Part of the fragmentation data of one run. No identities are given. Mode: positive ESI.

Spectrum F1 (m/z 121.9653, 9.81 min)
98.9506 105
121.9646 999

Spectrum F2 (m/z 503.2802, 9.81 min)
147.1125 64
169.0354 57
285.1299 52
296.9878 52
375.2046 54
457.2601 59
457.2904 86
458.3017 71
473.1932 69
499.3582 54
501.3101 116
501.3401 165
501.3845 93
503.2869 999

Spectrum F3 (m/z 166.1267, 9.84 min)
83.0604 72
84.0447 39
111.0917 21
123.0808 23
124.0871 999
124.1133 22
125.0864 101
148.0865 31
148.1137 20
149.0838 35

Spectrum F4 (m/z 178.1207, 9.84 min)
91.0568 63
119.0195 36
119.0515 190
120.0521 27
121.0683 57
126.0602 36
135.0957 48
136.1004 46
137.0880 89
137.1064 36
178.1227 999

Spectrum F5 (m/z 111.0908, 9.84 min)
88.0060 44
111.0922 999

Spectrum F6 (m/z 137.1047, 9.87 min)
109.0558 123
109.0760 101
137.1054 999

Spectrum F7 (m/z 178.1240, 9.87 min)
112.0855 43
119.0486 332
122.0847 35
133.0676 36
136.0582 41
137.0896 67
150.1259 33
161.0721 46
161.1291 38
162.0961 51
178.1220 999

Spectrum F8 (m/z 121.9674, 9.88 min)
93.0706 73
96.0563 70
121.9658 999

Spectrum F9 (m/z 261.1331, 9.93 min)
80.9483 29
149.0721 26
175.0529 43
188.1146 50
193.1021 30
201.0791 35
201.0954 45
215.0945 34
245.0181 35
259.1193 35
261.1303 999

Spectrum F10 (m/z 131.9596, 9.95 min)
86.0968 999
118.9428 46
121.9656 849
123.9692 46
131.9593 70

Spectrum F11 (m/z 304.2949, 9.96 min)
80.9474 48
91.0552 103
156.9881 55
168.0304 74
170.0132 60
170.0310 46
180.0463 53
204.0822 96
212.2359 144
252.2066 46
256.1453 46
272.9991 46
302.3169 48
304.2977 999

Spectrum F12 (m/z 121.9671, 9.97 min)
80.9401 54
105.0730 52
121.9659 999

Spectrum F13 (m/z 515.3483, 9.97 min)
89.0612 689
99.0959 642
135.1160 595
172.9803 571
222.9778 523
269.8806 523
283.2599 689
311.1521 500
313.0402 809
512.3860 737
512.4974 999
513.3326 880
513.3919 689
513.6752 809

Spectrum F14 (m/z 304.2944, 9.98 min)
104.9993 67
113.0604 88
124.0960 44
151.0132 56
176.1014 65
178.1242 46
190.0233 81
191.0203 53
212.2405 151
215.0048 102
218.1357 46
258.0139 51
302.2728 46
304.2987 999

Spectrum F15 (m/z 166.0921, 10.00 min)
83.0614 44
109.0397 25
110.0799 31
120.0822 24
123.0944 31
124.0860 999
125.0740 139
126.0801 42
149.0587 32
149.0842 41

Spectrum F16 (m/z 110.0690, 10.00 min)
88.0044 83
110.0714 999

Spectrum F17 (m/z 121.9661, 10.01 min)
121.0776 133
121.8891 64
121.9658 999
122.0958 570

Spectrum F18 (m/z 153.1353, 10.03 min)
96.0420 93
109.0772 77
110.0337 93
111.0651 90
111.0926 110
112.0884 58
153.1378 999

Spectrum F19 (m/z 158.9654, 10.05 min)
90.9768 999
99.0539 62

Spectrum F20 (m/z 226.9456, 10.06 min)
90.9772 999
126.0714 95
142.9925 70
158.9634 213
159.9652 76
167.1804 54
168.1875 57
184.2074 57
184.9794 76
185.2081 97
211.1232 73

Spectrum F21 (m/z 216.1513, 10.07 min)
80.9502 382
90.9770 353
133.0773 323
173.0670 544
173.1062 999
175.0996 323
216.1492 500

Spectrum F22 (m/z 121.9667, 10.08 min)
105.5827 84
121.9660 999

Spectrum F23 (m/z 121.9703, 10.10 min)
107.0765 49
108.9440 41
121.9665 999

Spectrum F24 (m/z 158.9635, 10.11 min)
90.9760 999
158.9619 59

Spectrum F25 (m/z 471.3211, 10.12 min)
158.9664 833
231.0196 800
232.1247 933
233.0263 533
368.0352 666
402.2830 600
431.2472 732
454.4311 999
468.9789 899
469.3477 899
469.4256 666

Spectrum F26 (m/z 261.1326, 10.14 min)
118.0450 38
126.0245 49
138.0925 42
144.9830 29
172.0512 44
204.1197 64
243.1655 42
261.1299 999

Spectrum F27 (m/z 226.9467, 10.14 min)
90.9768 999
143.9420 66
152.0675 49
158.9653 586
184.2063 107
185.2116 46
186.9725 64
204.0185 61

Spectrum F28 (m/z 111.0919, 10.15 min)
88.0033 69
111.0924 999

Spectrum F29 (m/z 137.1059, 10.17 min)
83.0621 43
110.0928 69
137.1085 999

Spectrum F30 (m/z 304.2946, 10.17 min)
91.0545 931
103.9612 272
168.0113 223
168.0432 582
169.0377 359
183.1016 320
212.2383 999
213.2429 233
239.0002 242
258.1099 272
258.9997 233
276.1353 330
289.2541 213
302.3063 213

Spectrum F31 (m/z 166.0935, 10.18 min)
80.8994 12
81.0421 14
83.0616 22
84.0456 12
84.0634 15
107.0590 17
123.0865 21
124.0869 522
125.0823 87
126.1001 13
148.0878 36
149.0930 23
166.0972 999

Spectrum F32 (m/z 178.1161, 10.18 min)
119.0488 999
136.0887 293
137.1080 385
161.1060 202
162.1138 147

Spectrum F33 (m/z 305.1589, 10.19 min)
91.0549 244
113.0607 71
120.0788 38
151.0102 52
158.9695 89
168.0476 81
170.0349 44
190.0229 178
212.2345 297
233.0759 52
237.1324 48
275.9701 46
303.1410 107
305.1554 999

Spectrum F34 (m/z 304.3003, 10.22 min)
90.9793 61
91.0557 125
168.0383 137
168.8066 49
170.0256 47
190.0202 182
203.1299 57
212.1315 49
228.1155 51
234.0282 43
258.0084 43
279.0235 43
302.2971 86
304.3012 999

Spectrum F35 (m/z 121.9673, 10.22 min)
105.0688 65
121.9647 999

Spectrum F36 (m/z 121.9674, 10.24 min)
83.0623 35
121.9653 999

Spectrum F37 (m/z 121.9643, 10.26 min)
80.0493 26
80.9393 24
98.9483 21
120.0822 24
121.9659 999

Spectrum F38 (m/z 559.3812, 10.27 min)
126.0663 54
180.1533 54
198.0913 63
207.0319 54
207.1400 67
222.1473 45
232.1602 56
298.9746 54
303.2265 47
363.2197 47
556.4142 54
557.4196 50
557.5698 59
559.3818 999

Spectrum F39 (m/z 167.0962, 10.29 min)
83.0627 30
84.0449 38
84.0815 29
85.0491 30
85.0848 44
121.0633 28
123.0933 27
124.0872 999
125.0873 86
126.1014 38
149.0922 27
150.0620 49
150.1000 21
167.0987 326

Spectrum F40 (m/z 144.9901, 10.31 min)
85.0419 21
121.9659 999
131.9608 204

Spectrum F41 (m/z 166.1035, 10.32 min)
83.0591 58
84.0455 72
107.0884 25
109.0647 21
123.0903 47
124.0871 999
125.0774 70
126.1019 34
148.0853 51
149.0692 31
163.8642 26

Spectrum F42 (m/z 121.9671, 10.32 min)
118.0533 86
121.9660 999

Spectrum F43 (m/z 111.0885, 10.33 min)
97.0099 55
111.0910 999

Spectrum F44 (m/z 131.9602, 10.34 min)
86.0949 234
121.9659 999
123.9681 68
131.9603 145

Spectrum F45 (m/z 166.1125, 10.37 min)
81.0407 28
83.0615 117
84.0456 123
108.0385 33
123.0752 26
123.0953 23
124.0876 999
125.0699 123
125.0904 154
140.1101 25
148.0824 42
149.0731 24
149.1048 24
150.0727 36

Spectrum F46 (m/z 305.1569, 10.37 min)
83.0870 134
91.0530 385
158.9664 76
168.0395 220
170.0286 124
178.0437 105
190.0174 242
191.0214 92
212.2416 277
215.0024 99
215.0579 83
234.0991 76
258.0130 153
305.1574 999

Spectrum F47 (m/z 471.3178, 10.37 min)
87.9781 617
101.0747 999
150.0585 882
187.0724 558
211.0164 705
242.2619 999
343.3239 529
423.3342 470
427.7859 617
431.0140 911
435.0973 647
468.4181 558

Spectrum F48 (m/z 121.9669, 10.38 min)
105.0685 50
121.9661 999

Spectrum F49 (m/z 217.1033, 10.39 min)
134.0750 111
135.0903 120
174.1174 79
174.1839 70
176.1036 47
201.0511 53
201.1223 82
217.1054 999

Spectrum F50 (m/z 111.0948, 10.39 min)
82.0625 63
88.0054 91
111.0918 999

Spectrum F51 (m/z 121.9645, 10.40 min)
95.0612 35
113.9646 56
121.9652 999

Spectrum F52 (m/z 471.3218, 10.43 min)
148.0085 81
163.1455 91
189.0799 66
191.1092 75
231.2225 160
344.3159 78
404.9654 75
427.3052 75
453.3132 106
468.3299 78
468.4294 175
469.2830 91
469.3802 122
471.3282 999

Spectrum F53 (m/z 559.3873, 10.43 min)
87.0434 118
107.0760 54
125.0689 50
195.0980 57
205.1391 71
249.0166 78
310.9677 54
317.0770 57
515.3085 128
549.8256 59
556.3693 83
557.3575 61
557.4710 83
559.3791 999

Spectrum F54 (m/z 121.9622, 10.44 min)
78.9983 64
121.9648 999

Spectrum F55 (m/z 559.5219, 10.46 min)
101.0726 216
157.1276 161
198.9593 144
214.2552 102
215.1399 106
230.9844 97
267.1711 102
365.1965 110
515.3198 102
537.3771 140
556.4446 102
556.5603 161
557.3649 161
559.5239 999

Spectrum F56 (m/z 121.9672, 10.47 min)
121.9665 999
122.0704 233
122.0983 93

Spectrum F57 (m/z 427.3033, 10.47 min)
90.9769 64
90.9924 96
198.0145 76
202.9945 73
210.2248 73
226.9908 96
248.2040 76
281.1708 64
289.1284 61
305.1781 61
352.6990 105
363.2050 64
403.2908 93
427.3010 999

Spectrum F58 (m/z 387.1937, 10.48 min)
131.0698 92
135.0752 76
152.0683 116
208.1475 95
317.0296 67
318.9201 79
341.1976 95
355.1318 107
385.1772 82
385.2513 532
385.2874 229
387.1983 999

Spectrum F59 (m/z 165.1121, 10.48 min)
82.0623 31
84.0454 36
115.1330 49
124.0858 999
125.0751 175
143.0336 53
147.0836 40
148.0855 86
165.1124 614

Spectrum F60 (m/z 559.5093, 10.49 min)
168.0079 702
173.0107 648
175.0929 918
235.0520 756
319.1350 675
381.9250 783
411.2744 567
422.1732 864
457.2791 837
515.3177 594
527.2916 864
556.5394 594
556.9904 648
557.4332 999

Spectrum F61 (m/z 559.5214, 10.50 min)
124.0877 33
125.0855 42
126.0635 67
353.0596 44
379.2440 33
433.3374 28
457.2687 54
493.9796 36
515.3127 59
521.1757 29
541.8823 40
556.4253 29
556.8952 31
559.5175 999

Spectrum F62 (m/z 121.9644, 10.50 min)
121.0740 70
121.9654 999
122.0709 147
122.0966 117

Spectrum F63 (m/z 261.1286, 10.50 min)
90.9790 37
148.0963 114
175.0824 51
203.1087 43
205.1711 51
219.0985 43
261.1299 999

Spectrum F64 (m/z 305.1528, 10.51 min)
91.0550 262
104.0066 100
113.0597 65
151.0107 117
155.9591 114
165.1287 72
168.0343 172
190.0172 124
213.2391 59
245.9602 103
258.9847 79
264.1153 93
303.1447 131
305.1565 999

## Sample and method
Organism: Homo sapiens
Mass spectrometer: maXis
Study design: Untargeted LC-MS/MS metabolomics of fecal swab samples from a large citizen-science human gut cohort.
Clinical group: unhealthy (not otherwise specified)
Extract: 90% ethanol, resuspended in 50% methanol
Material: feces
Study: AmericanGut3K dataset
Repository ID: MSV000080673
